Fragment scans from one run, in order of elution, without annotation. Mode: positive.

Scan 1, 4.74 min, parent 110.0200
- BIG PEAKS [over 25%]: 87.0041
- MID-SIZE PEAKS [5 to 25%]: 67.0546 77.9990 88.0043 96.0093 97.0097
- SMALL PEAKS [up to 5%]: 72.9375 81.0701

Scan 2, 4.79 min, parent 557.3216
- BIG PEAKS [over 25%]: 168.1021 247.1326 265.1435 293.1862
- MID-SIZE PEAKS [5 to 25%]: 108.0812 150.8783 180.1020 229.1237 247.1553 248.1370 275.1762
- SMALL PEAKS [up to 5%]: 94.1045 136.0222 137.9306

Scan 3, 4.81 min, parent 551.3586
- BIG PEAKS [over 25%]: 134.0964 180.1019
- MID-SIZE PEAKS [5 to 25%]: 259.1806
- SMALL PEAKS [up to 5%]: 175.2104 186.0132 283.2188 331.6612

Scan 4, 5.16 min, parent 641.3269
- BIG PEAKS [over 25%]: 212.0658 224.0659 337.1497
- MID-SIZE PEAKS [5 to 25%]: 315.1676 338.1534 349.1508
- SMALL PEAKS [up to 5%]: 225.0698

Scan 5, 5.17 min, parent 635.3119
- BIG PEAKS [over 25%]: 349.1435
- MID-SIZE PEAKS [5 to 25%]: 180.1023 224.0592 242.0701 254.0701 331.1349 343.1385 350.1466 367.1538 385.1425 456.2161 510.2279
- SMALL PEAKS [up to 5%]: 361.1448 635.3174

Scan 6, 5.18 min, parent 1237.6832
- BIG PEAKS [over 25%]: 202.0839 224.0660 315.1673 337.1495
- MID-SIZE PEAKS [5 to 25%]: 148.0732 212.0660 327.1668 619.3426 641.3287
- SMALL PEAKS [up to 5%]: 316.1716 338.1512 349.1508

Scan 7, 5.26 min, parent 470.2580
- BIG PEAKS [over 25%]: 171.1382 429.2313 447.2422
- MID-SIZE PEAKS [5 to 25%]: 180.1024 448.2447
- SMALL PEAKS [up to 5%]: 80.9480 430.2332

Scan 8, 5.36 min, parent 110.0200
- BIG PEAKS [over 25%]: 87.0042
- MID-SIZE PEAKS [5 to 25%]: 67.0546 77.9989 88.0042 96.0094 97.0095
- SMALL PEAKS [up to 5%]: 81.0702

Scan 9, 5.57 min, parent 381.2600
- BIG PEAKS [over 25%]: 171.0627 381.2618
- MID-SIZE PEAKS [5 to 25%]: 52.8953 81.0704 142.1395 198.1884 378.1626

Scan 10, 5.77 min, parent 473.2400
- BIG PEAKS [over 25%]: 80.9481
- MID-SIZE PEAKS [5 to 25%]: 413.2391 431.2454 437.2648 449.2591 450.2591 473.2413

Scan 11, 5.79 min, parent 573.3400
- BIG PEAKS [over 25%]: 202.0838 315.1674 327.1680
- MID-SIZE PEAKS [5 to 25%]: 146.0576 148.0733 281.1632 573.3417
- SMALL PEAKS [up to 5%]: 203.0872 316.1718

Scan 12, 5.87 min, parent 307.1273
- BIG PEAKS [over 25%]: 159.0392 307.1277
- MID-SIZE PEAKS [5 to 25%]: 90.9771
- SMALL PEAKS [up to 5%]: 75.0252 121.1040

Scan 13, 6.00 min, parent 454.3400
- BIG PEAKS [over 25%]: 199.1693
- MID-SIZE PEAKS [5 to 25%]: 149.0961 383.3311 401.3406
- SMALL PEAKS [up to 5%]: 95.0856 200.1732

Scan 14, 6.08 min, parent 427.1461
- BIG PEAKS [over 25%]: 359.1596
- MID-SIZE PEAKS [5 to 25%]: 149.0960 360.1628

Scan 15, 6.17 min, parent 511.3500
- BIG PEAKS [over 25%]: 168.1021 219.1746 293.1854
- MID-SIZE PEAKS [5 to 25%]: 108.0807
- SMALL PEAKS [up to 5%]: 150.0910 220.1785 275.1741

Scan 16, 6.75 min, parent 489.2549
- BIG PEAKS [over 25%]: 90.9767 421.2683
- MID-SIZE PEAKS [5 to 25%]: 489.2535
- SMALL PEAKS [up to 5%]: 75.0267 120.0191 199.1479 422.2737

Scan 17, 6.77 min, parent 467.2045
- BIG PEAKS [over 25%]: 198.9652 242.9556 355.0786 467.2057
- MID-SIZE PEAKS [5 to 25%]: 62.9822 90.9767 311.0899 421.2701
- SMALL PEAKS [up to 5%]: 147.0142 164.9264

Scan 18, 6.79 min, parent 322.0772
- BIG PEAKS [over 25%]: 299.0615
- MID-SIZE PEAKS [5 to 25%]: 281.0509 283.0292 300.0621

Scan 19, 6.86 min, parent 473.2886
- BIG PEAKS [over 25%]: 64.9778 187.1119 200.9526
- MID-SIZE PEAKS [5 to 25%]: 66.9434 162.1553 306.3649

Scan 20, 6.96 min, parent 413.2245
- BIG PEAKS [over 25%]: 345.2378
- MID-SIZE PEAKS [5 to 25%]: 151.0758 346.2427
- SMALL PEAKS [up to 5%]: 149.0964 191.1068

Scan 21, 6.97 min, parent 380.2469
- BIG PEAKS [over 25%]: 321.2097 339.2207 357.2311
- MID-SIZE PEAKS [5 to 25%]: 189.0053 199.0269 339.1838 340.2251
- SMALL PEAKS [up to 5%]: 80.9477 185.0108 203.0209 322.2129 380.2499

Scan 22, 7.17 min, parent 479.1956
- BIG PEAKS [over 25%]: 343.2221 437.3024
- MID-SIZE PEAKS [5 to 25%]: 344.2260 438.3052

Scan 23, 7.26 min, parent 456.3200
- BIG PEAKS [over 25%]: 456.3181
- MID-SIZE PEAKS [5 to 25%]: 184.8897 321.2763 355.2621 356.2660
- SMALL PEAKS [up to 5%]: 77.0025 103.0386 142.9994 161.8626 202.7871 251.1748 252.8762 297.1401 327.0351

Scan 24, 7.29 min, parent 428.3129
- BIG PEAKS [over 25%]: 85.0286 428.3146
- MID-SIZE PEAKS [5 to 25%]: 80.9409 95.0864 321.3957 399.8768

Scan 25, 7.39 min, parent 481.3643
- BIG PEAKS [over 25%]: 481.3685
- MID-SIZE PEAKS [5 to 25%]: 191.1040 329.2443
- SMALL PEAKS [up to 5%]: 59.0714 90.9544 101.8925 215.1747 237.0601 324.2560 466.8243

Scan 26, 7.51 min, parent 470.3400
- BIG PEAKS [over 25%]: 321.2753 470.3357
- MID-SIZE PEAKS [5 to 25%]: 369.2773 370.2803
- SMALL PEAKS [up to 5%]: 119.0558

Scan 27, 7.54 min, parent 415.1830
- BIG PEAKS [over 25%]: 347.1963
- MID-SIZE PEAKS [5 to 25%]: 57.8930 90.9768 133.9925 219.0428 348.1973

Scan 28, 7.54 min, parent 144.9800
- BIG PEAKS [over 25%]: 121.9662
- MID-SIZE PEAKS [5 to 25%]: 62.9295 103.9556 144.9822

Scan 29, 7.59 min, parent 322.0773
- BIG PEAKS [over 25%]: 299.0616
- MID-SIZE PEAKS [5 to 25%]: 281.0499 283.0296 300.0612
- SMALL PEAKS [up to 5%]: 64.9779

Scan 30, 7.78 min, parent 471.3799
- BIG PEAKS [over 25%]: 179.1043 354.2902 453.3335 471.3793
- MID-SIZE PEAKS [5 to 25%]: 123.0414 284.1659 313.7223 387.4053 454.3354
- SMALL PEAKS [up to 5%]: 66.9359 82.9661 273.9596 438.7386

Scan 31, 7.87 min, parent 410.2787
- BIG PEAKS [over 25%]: 247.2031 410.2776
- MID-SIZE PEAKS [5 to 25%]: 51.9944 80.9480 98.0553 136.9768 141.1444 224.9630 247.1806 358.2443

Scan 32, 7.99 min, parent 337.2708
- BIG PEAKS [over 25%]: 337.2712
- MID-SIZE PEAKS [5 to 25%]: 64.9777 189.0059
- SMALL PEAKS [up to 5%]: 52.9110 80.9480 89.0741 90.9767 126.1437 126.8839 133.0324 170.9958 174.9897 250.8573 267.0882 297.3667

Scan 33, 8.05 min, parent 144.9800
- BIG PEAKS [over 25%]: 121.9662
- MID-SIZE PEAKS [5 to 25%]: 62.9295 103.9556
- SMALL PEAKS [up to 5%]: 144.9822

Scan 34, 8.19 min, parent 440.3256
- BIG PEAKS [over 25%]: 440.3259
- MID-SIZE PEAKS [5 to 25%]: 158.0341 305.2814
- SMALL PEAKS [up to 5%]: 62.0906 82.9439 90.9765 164.8975 301.2982 405.2715 432.1507

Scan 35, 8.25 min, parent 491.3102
- BIG PEAKS [over 25%]: 341.2428 491.3099
- MID-SIZE PEAKS [5 to 25%]: 82.9452 90.9767 94.9035 95.9835 245.0603 488.6579
- SMALL PEAKS [up to 5%]: 52.9571 64.9595

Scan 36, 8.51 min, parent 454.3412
- BIG PEAKS [over 25%]: 454.3415
- MID-SIZE PEAKS [5 to 25%]: 172.0497 305.2815
- SMALL PEAKS [up to 5%]: 168.9084 278.2807 282.8077 310.7295

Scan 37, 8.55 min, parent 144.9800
- BIG PEAKS [over 25%]: 121.9662
- MID-SIZE PEAKS [5 to 25%]: 62.9295 103.9556 144.9822

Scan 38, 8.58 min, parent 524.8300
- BIG PEAKS [over 25%]: 184.8893 252.8754 320.8650
- MID-SIZE PEAKS [5 to 25%]: 130.8339 342.7621 421.8229 511.9435

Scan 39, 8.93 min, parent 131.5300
- BIG PEAKS [over 25%]: 88.0044 97.0096
- MID-SIZE PEAKS [5 to 25%]: 87.0041 89.0021 90.9768 98.0074 113.9638 115.9642
- SMALL PEAKS [up to 5%]: 100.0143 117.9597

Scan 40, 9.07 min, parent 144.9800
- BIG PEAKS [over 25%]: 121.9662
- MID-SIZE PEAKS [5 to 25%]: 62.9295 103.9556 144.9821

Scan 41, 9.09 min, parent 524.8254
- BIG PEAKS [over 25%]: 184.8889 252.8770 320.8637
- MID-SIZE PEAKS [5 to 25%]: 116.8746 180.2055 264.9652 499.6698
- SMALL PEAKS [up to 5%]: 56.9761

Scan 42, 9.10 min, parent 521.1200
- BIG PEAKS [over 25%]: 223.0641 225.0429 299.0614
- MID-SIZE PEAKS [5 to 25%]: 91.0574 149.0454 167.0557 227.0225 281.0511 300.0618
- SMALL PEAKS [up to 5%]: 90.9767 283.0300 299.0963

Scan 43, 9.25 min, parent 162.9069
- BIG PEAKS [over 25%]: 105.0335 111.8638 122.0964

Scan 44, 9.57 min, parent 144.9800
- BIG PEAKS [over 25%]: 121.9662
- MID-SIZE PEAKS [5 to 25%]: 62.9295 103.9555 144.9822

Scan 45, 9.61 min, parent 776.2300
- BIG PEAKS [over 25%]: 73.0471 91.0574 167.0554 223.0638 225.0424 285.0095 299.0615 355.0700 359.0288 371.1019
- MID-SIZE PEAKS [5 to 25%]: 149.0448 268.9789 281.0518 300.0609 356.0714 373.0820 429.0868
- SMALL PEAKS [up to 5%]: 239.0960 297.0829 303.0202 341.0221 342.9973 360.0286 415.0370 430.0858 445.1141 512.5024

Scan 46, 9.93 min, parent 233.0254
- BIG PEAKS [over 25%]: 87.9771 104.0083
- MID-SIZE PEAKS [5 to 25%]: 147.0140 178.2159 193.7757 220.9234

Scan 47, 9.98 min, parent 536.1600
- BIG PEAKS [over 25%]: 167.0555 299.0614
- MID-SIZE PEAKS [5 to 25%]: 73.0471 91.0574 149.0449 223.0637 225.0434 239.0953 281.0507 283.0307 300.0620 344.9765 359.0292 415.0369
- SMALL PEAKS [up to 5%]: 195.9711 221.0846

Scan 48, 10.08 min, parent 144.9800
- BIG PEAKS [over 25%]: 121.9662
- MID-SIZE PEAKS [5 to 25%]: 62.9295 103.9556 144.9821

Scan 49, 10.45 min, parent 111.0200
- BIG PEAKS [over 25%]: 52.9025 69.0451 70.0654 80.0826 83.0602 97.0096

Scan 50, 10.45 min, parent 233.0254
- BIG PEAKS [over 25%]: 87.9770 104.0082
- MID-SIZE PEAKS [5 to 25%]: 105.0034 147.0143

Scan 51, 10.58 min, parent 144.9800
- BIG PEAKS [over 25%]: 121.9662
- MID-SIZE PEAKS [5 to 25%]: 62.9295 103.9556 144.9822

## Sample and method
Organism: Rattus norvegicus
Mass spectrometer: Q Exactive
Study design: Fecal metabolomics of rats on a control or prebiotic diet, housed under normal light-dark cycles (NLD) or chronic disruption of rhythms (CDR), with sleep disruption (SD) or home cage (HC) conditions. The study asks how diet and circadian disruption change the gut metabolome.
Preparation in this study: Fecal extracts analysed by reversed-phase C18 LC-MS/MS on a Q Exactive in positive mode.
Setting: normal light-dark cycle
Treatment: control diet
Material: feces
Project: ONR Primary - Rat - fecal
Repository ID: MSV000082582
